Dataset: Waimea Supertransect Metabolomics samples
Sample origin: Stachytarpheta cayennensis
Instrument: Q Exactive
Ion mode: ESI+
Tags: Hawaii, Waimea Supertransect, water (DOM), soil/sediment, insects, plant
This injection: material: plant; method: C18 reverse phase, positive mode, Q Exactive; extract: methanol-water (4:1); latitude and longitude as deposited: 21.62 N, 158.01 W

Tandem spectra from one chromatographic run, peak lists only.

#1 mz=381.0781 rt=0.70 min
114.1025 6
134.9103 5
157.0107 12
158.9642 9
200.9747 25
219.0478 16
236.1489 6
285.1692 5
320.0403 4
381.0826 100

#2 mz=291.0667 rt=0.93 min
86.0973 3
142.9388 3
142.9486 9
148.0608 2
156.9806 2
159.0276 100
174.0383 16
174.9911 7
175.0426 15
193.0089 7
205.0025 7
259.0802 2
273.0945 3
291.0688 9

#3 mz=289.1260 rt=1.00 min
84.9600 2
90.9771 14
136.9910 10
155.0014 13
173.0117 3
180.9804 7
186.9911 3
198.9905 3
217.0019 2
219.8978 2
220.9338 4
237.9083 5
279.0025 2
289.1250 100

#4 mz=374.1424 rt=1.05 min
80.0505 3
129.1743 3
166.0837 60
192.1213 3
212.0892 100
241.8829 3
332.9524 4
374.1420 68

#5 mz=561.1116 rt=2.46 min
98.9757 62
112.9916 17
124.9910 27
143.0014 49
158.9965 58
161.0123 26
182.9967 17
185.0118 46
201.0068 66
219.0175 100
243.0170 22
347.0651 26
369.0486 29
515.1080 24

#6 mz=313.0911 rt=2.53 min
84.9601 3
151.0391 3
174.9002 5
175.0367 4
192.9118 3
207.0620 11
220.9052 4
230.8914 3
235.0573 100
248.9008 9
263.0526 8
281.0625 29
295.0774 9
313.0894 54

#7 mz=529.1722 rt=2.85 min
85.0287 4
185.1326 6
187.1111 4
198.1043 3
201.1275 5
213.1271 81
217.1221 5
229.1223 4
231.1376 100
232.1452 25
245.1176 6
263.1275 5
350.1165 3
367.1210 31

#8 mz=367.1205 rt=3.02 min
82.0656 3
128.0707 20
129.0743 9
156.0930 3
171.1167 3
184.0882 5
199.1116 100
200.1193 7
201.1274 5
211.1116 7
213.1270 2
215.1064 5
229.1221 79
230.1299 54

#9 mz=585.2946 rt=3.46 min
105.0703 3
133.0648 13
177.0542 14
195.0650 95
211.1118 2
231.1382 2
247.1327 11
585.2875 100

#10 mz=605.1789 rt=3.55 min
85.9916 5
145.1015 6
173.1314 7
181.0493 100
189.1259 10
195.0648 13
203.1435 8
213.1272 8
229.1220 6
231.1380 13
379.0982 12
578.7442 6
605.1807 60

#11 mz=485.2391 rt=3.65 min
85.0289 47
105.0702 34
109.0287 30
111.0806 43
119.0855 38
127.0391 57
145.1011 56
159.1167 64
161.1324 42
173.1323 51
201.1635 71
219.1741 100
237.1846 51
485.2351 88

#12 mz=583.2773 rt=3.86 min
137.0597 11
177.0548 5
181.0496 7
189.0549 4
191.0702 4
195.0653 6
203.0523 6
257.0995 12
264.0855 4
387.1424 5
403.2081 22
405.2242 4
457.1815 4
583.2811 100

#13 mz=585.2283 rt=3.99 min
80.0936 4
93.9172 4
137.0596 7
142.8182 4
195.0648 12
201.1634 5
217.0466 7
219.8539 5
241.9418 5
249.1132 10
273.9549 4
289.0649 5
377.0826 12
585.2250 100

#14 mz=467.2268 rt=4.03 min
85.0289 45
95.0859 34
97.0287 25
107.0857 26
109.0287 25
119.0854 29
127.0390 45
145.1012 48
147.1167 32
159.1167 65
173.1323 47
201.1635 100
219.1739 42
467.2229 85

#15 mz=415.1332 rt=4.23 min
119.0856 3
131.0491 5
147.0439 9
159.0439 39
175.0388 18
189.0545 20
190.0622 8
191.0701 100
193.0494 14
207.0649 26
277.0854 3
305.0799 3
365.1015 14
397.1278 20

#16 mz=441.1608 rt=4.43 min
126.0287 15
135.0804 10
147.0439 31
165.0546 9
175.0388 60
179.0704 17
193.0495 49
203.0337 42
207.0649 61
217.0470 13
235.0595 100
235.0942 12
397.1627 9
441.1568 70

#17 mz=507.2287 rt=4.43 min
214.0997 52
229.1227 42
233.1183 38
257.1171 100
289.0556 59
313.1603 44
328.1823 33
340.1830 33
345.1865 45
355.2057 55
373.2168 84
463.2318 63
479.2446 47
489.2139 38

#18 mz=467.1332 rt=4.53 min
197.0206 25
198.0285 84
201.0528 8
202.0600 11
229.0469 100
230.0554 8
260.0652 5
261.0731 32
359.0891 9
391.1152 10
407.1127 8
435.1052 24
439.1357 10
467.1367 6

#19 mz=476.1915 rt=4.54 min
147.0436 12
165.0550 3
175.0386 30
179.0709 3
193.0494 30
205.0507 3
207.0649 100
349.0694 3
435.1043 24

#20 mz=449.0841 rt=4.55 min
147.0441 13
148.0474 9
165.0550 4
175.0388 39
176.0421 29
193.0493 32
194.0524 27
207.0649 100
208.0682 89
243.0260 30
304.0677 3
364.0886 5
405.0935 11
449.0792 8

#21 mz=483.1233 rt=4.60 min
105.0705 11
131.0491 42
161.0595 9
177.0546 8
231.0256 8
231.0633 12
245.0411 9
261.0718 7
277.0682 18
395.1455 18
407.1101 17
439.1330 24
451.1005 25
483.1254 100

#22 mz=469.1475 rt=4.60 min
213.0522 9
217.0837 12
229.0459 26
230.0509 10
245.0775 40
247.0575 21
377.0994 14
405.0936 22
409.1249 17
419.1115 12
423.1396 10
437.1182 25
451.1352 16
469.1475 100

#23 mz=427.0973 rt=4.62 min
133.0284 21
161.0230 100
175.0387 18
189.0182 34
191.0698 17
193.0494 64
205.0492 20
207.0284 38
207.0644 48
221.0444 39
235.0586 30
351.0862 14
367.0809 25
395.0714 22

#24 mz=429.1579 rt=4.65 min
159.0438 11
161.0594 31
165.0909 12
175.0388 22
189.0544 52
190.0622 91
191.0700 28
193.0857 23
205.0493 28
207.0648 18
221.0804 100
337.1066 12
347.0907 16
365.1014 22

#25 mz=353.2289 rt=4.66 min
129.8991 6
250.1625 6
275.0731 9
284.1530 15
303.0061 6
307.0946 9
312.1492 11
313.0638 6
353.2289 100

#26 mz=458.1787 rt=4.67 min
81.0703 4
123.1170 5
147.0442 5
175.0390 20
179.0863 3
193.0492 17
207.0651 42
221.0960 11
249.0897 11
277.0855 15
281.1158 3
291.1002 4
309.1117 80
337.1066 100

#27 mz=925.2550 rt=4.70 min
229.0465 39
231.0634 3
236.0593 2
257.0426 3
261.0732 8
275.0526 18
293.8190 2
391.1145 10
425.1501 3
433.0883 3
495.1238 6
513.1362 100
816.7973 2
882.9641 2

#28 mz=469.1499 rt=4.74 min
197.0206 25
198.0284 23
199.0357 16
213.0517 13
217.0833 27
229.0469 100
231.0622 23
245.0780 75
373.0675 17
405.0939 33
409.1244 17
419.1131 12
437.1193 39
451.1366 29

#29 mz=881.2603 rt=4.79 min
197.0209 15
198.0296 10
199.0362 7
229.0466 100
231.0627 9
382.0874 6
391.1141 11
405.0940 18
435.1010 5
437.1198 35
451.1357 20
456.0792 6
469.1511 30
824.3734 6

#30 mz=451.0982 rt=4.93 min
147.0440 7
175.0389 23
176.0425 14
193.0495 16
194.0532 9
195.0657 8
196.0691 7
202.0605 6
207.0651 69
208.0682 59
231.0259 7
244.0346 6
410.1650 6
451.0984 100

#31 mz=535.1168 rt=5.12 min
90.0917 3
98.9276 2
194.9347 2
229.0470 4
257.0432 2
261.0741 5
262.9237 3
379.1516 5
391.1137 10
405.2288 2
423.1387 12
435.1046 17
467.1310 100
496.7861 2

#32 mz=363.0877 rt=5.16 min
77.0542 3
89.8897 4
90.9771 49
99.9529 3
158.9641 28
191.0849 4
219.0800 6
226.9516 5
247.0751 15
275.0702 38
303.0648 100
307.0966 4
331.0588 19
363.0858 49

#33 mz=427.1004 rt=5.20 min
133.0286 28
161.0232 93
161.0596 26
165.0550 16
173.0239 15
175.0398 17
193.0495 100
205.0489 23
207.0651 29
221.0455 18
235.0599 65
367.0818 45
395.0739 35
413.0867 20

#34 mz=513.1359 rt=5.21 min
160.1737 2
231.0267 3
262.8899 2
267.0624 5
328.8170 2
413.1553 4
425.1626 14
437.1204 48
449.0835 100
457.1465 11
469.1468 17
481.1095 52
485.1381 5
513.1360 62

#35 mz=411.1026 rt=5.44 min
95.0861 7
159.0438 21
173.0235 10
189.0541 27
191.0335 17
191.0700 45
205.0493 96
206.0571 100
207.0650 8
291.0650 8
319.0609 5
347.0529 6
351.0843 5
379.0820 4

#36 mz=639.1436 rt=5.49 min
149.0603 4
177.0547 10
178.0585 3
191.0710 10
192.0747 5
207.0654 5
208.0679 3
227.0313 61
228.0392 86
229.0469 100
366.1070 6
375.0854 6
433.0884 12
434.0978 9

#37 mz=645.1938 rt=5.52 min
201.0521 100
202.0595 4
229.0474 17
230.0540 4
246.0496 4
260.0654 14
312.7644 4
319.0960 5
321.1073 3
351.1198 6
379.1143 6
410.1328 33
617.2006 22
645.1846 4

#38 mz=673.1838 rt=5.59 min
175.1325 7
229.0468 100
230.0545 65
231.0279 6
254.0322 5
260.0657 11
435.1048 12
467.1290 6
537.3027 33
673.1782 25

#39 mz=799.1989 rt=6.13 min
118.9395 4
124.0304 4
145.8789 3
227.0326 12
228.0384 21
229.0279 4
229.0467 22
257.9916 4
312.1222 4
388.0922 4
389.0990 100
389.1467 6
722.2418 4
733.0211 4

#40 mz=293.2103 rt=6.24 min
79.0550 19
81.0702 29
91.0546 17
93.0704 18
95.0861 25
105.0699 27
107.0859 19
109.1016 22
119.0859 25
133.1009 33
137.0959 31
151.1122 18
275.2004 52
293.2089 100

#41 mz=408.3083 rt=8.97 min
81.0191 100
94.0267 34
122.0578 10
136.0734 10
150.0888 15
164.1047 16
178.1199 19
192.1360 12
206.1511 22
221.1748 23
248.1622 8
250.1773 87
266.1718 31
309.7529 8

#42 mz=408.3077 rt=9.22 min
81.0190 93
94.0266 37
108.0424 11
136.0729 10
150.0891 19
164.1045 25
178.1198 15
192.1355 9
206.1516 23
221.1749 27
248.1613 9
250.1772 100
266.1733 17
352.1624 6

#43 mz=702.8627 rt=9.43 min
77.9551 3
90.9771 54
102.0889 3
125.9192 3
158.9639 75
189.1257 3
226.9512 100
226.9723 5
283.0922 3
294.9393 3
309.7592 5
351.7487 3
362.9267 10
506.9076 3

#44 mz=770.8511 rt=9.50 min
90.9771 47
158.9639 56
226.9511 100
309.7801 7
362.9252 14
430.9115 6
539.9905 4
541.9702 4
672.2332 4
676.5909 4

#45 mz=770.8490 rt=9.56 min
90.9771 52
157.0441 3
158.9639 66
203.7859 3
226.9513 100
362.9263 18
430.9122 6
585.4180 3

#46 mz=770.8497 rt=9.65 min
90.9770 54
158.9639 71
226.9512 100
247.1752 2
294.9387 3
362.9256 13
430.9102 4

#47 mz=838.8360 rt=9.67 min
90.9770 44
158.9639 64
226.9512 100
285.8773 2
294.9388 3
362.9258 17
430.9141 8
458.1937 2
736.2116 2

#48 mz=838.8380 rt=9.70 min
90.9770 51
158.9638 56
226.9287 5
226.9510 100
294.9395 5
309.7475 3
309.7781 4
362.9254 17
364.0602 2
401.1504 3
430.9130 9
458.1003 2

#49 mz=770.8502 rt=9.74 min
90.9771 50
158.9639 56
226.9512 100
294.9388 3
362.9260 12
430.9151 5

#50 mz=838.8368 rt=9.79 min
90.9771 50
158.9640 70
226.9512 100
362.9254 17
383.9460 2
430.9132 9
499.1151 2

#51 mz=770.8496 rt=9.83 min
90.9771 49
158.9639 65
226.9511 100
294.9393 3
362.9264 13
430.9127 4

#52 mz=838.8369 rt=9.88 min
90.9771 44
158.9639 68
226.9512 100
294.9394 5
362.9258 20
430.9132 8
743.5498 2

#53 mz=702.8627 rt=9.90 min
90.9771 52
158.9639 65
226.9512 100
294.9387 3
362.9254 11
430.9131 3

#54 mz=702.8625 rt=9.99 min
90.9771 52
158.9640 65
226.9513 100
294.9373 3
362.9257 13
430.9127 2

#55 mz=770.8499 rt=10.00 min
90.9771 51
158.9639 65
226.9512 100
294.9378 3
362.9252 12
430.9137 6

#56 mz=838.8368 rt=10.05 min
90.9770 40
158.9639 60
226.9511 100
362.9259 15
430.9141 7
529.9491 2

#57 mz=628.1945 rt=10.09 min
91.0577 28
149.0447 12
167.0555 10
223.0633 55
225.0425 34
227.0215 11
268.9777 18
281.0508 12
285.0092 67
299.0610 39
355.0693 100
359.0279 17
371.1000 19
429.0887 7

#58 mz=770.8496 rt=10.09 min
90.9770 53
158.9639 64
226.9511 100
362.9250 13
430.9133 5

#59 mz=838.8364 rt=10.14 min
90.9771 51
158.9639 66
226.9512 100
291.7210 2
362.9261 20
430.9120 10

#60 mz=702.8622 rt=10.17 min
90.9771 48
158.9639 59
226.9513 100
294.9381 3
362.9255 14
430.9121 2
